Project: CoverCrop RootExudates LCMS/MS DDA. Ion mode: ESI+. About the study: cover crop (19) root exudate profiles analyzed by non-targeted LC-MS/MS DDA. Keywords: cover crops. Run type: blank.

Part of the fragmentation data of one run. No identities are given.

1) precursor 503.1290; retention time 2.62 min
[356.143|14;339.212|12;297.097|14;257.107|10;256.104|26;256.092|27;255.109|75;255.097|100;244.075|16;227.121|12;207.146|15;196.083|14;180.099|17;173.100|13;165.068|18;149.070|11;145.061|11;120.093|13]

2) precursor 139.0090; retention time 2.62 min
[124.052|7;121.029|25;120.087|8;110.086|7;98.987|7;95.068|7;94.030|10;93.037|53;93.029|8;81.059|7;80.946|12;78.042|7;77.040|100;67.058|15;65.043|11;65.038|18;62.964|7;56.048|6]

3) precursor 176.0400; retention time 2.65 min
[161.089|10;159.064|15;158.069|23;158.060|63;135.077|5;134.084|5;131.070|7;131.057|7;130.066|100;130.026|5;128.049|6;107.070|7;106.070|5;105.036|6;104.052|10;103.056|28;77.045|6;77.039|17]

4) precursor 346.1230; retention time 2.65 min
[328.187|11;328.095|7;287.111|12;278.114|6;276.117|10;275.136|9;275.114|100;258.090|84;210.995|6;187.094|10;187.086|9;159.100|7;157.062|10;151.076|8;132.085|7;114.058|23;107.090|6;97.072|17]

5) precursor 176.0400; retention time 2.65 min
[161.086|3;158.060|66;148.122|4;136.074|4;133.098|3;132.083|3;131.065|6;131.042|4;130.066|100;128.050|6;120.082|4;119.084|3;116.054|4;106.072|6;104.050|11;103.058|26;103.051|7;77.038|9]

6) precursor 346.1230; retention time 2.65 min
[290.107|5;287.119|22;287.109|7;276.110|4;275.112|100;258.094|17;258.081|20;233.089|7;221.966|7;215.085|13;212.087|4;174.061|7;158.967|4;158.066|7;156.079|5;147.063|8;144.084|6;135.092|5]

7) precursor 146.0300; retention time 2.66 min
[132.078|10;132.073|8;131.077|68;131.069|100;131.049|7;130.066|87;128.052|19;128.047|11;119.068|5;118.066|26;117.059|46;115.054|6;105.058|6;101.040|9;93.063|7;91.053|38;77.042|20;77.037|21]

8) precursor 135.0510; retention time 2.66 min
[121.089|100;120.080|58;119.055|20;108.079|8;107.075|15;107.061|10;107.049|26;106.067|12;102.048|10;93.070|7;93.063|24;93.057|8;92.054|7;91.055|45;80.057|6;77.039|38;66.042|8;65.030|8]

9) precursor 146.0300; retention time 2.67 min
[132.068|26;131.076|50;131.068|42;130.071|44;130.064|100;128.063|13;128.050|44;118.065|62;117.059|50;107.053|15;105.058|12;104.055|27;104.047|14;92.058|16;91.062|21;91.053|67;77.041|39;77.036|18]

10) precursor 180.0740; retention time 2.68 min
[146.101|7;138.105|62;138.094|26;137.085|8;136.090|6;134.066|19;123.092|8;122.101|23;121.091|13;120.081|100;110.081|19;110.074|8;109.076|8;106.065|10;93.071|10;91.052|18;81.048|10;77.041|9]

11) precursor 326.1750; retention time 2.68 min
[326.175|12;309.196|9;268.098|13;267.136|12;251.147|9;239.155|16;227.086|9;213.127|100;203.128|9;196.119|9;167.093|11;166.069|13;126.063|9;116.072|19;112.107|14;105.035|9;77.040|10;70.066|60]

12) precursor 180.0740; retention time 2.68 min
[152.046|9;151.128|8;147.085|10;138.101|100;138.089|15;137.093|7;121.087|7;120.083|58;120.074|10;108.080|7;107.055|8;95.059|11;94.075|10;94.066|14;93.073|27;91.055|11;80.060|11;79.055|8]
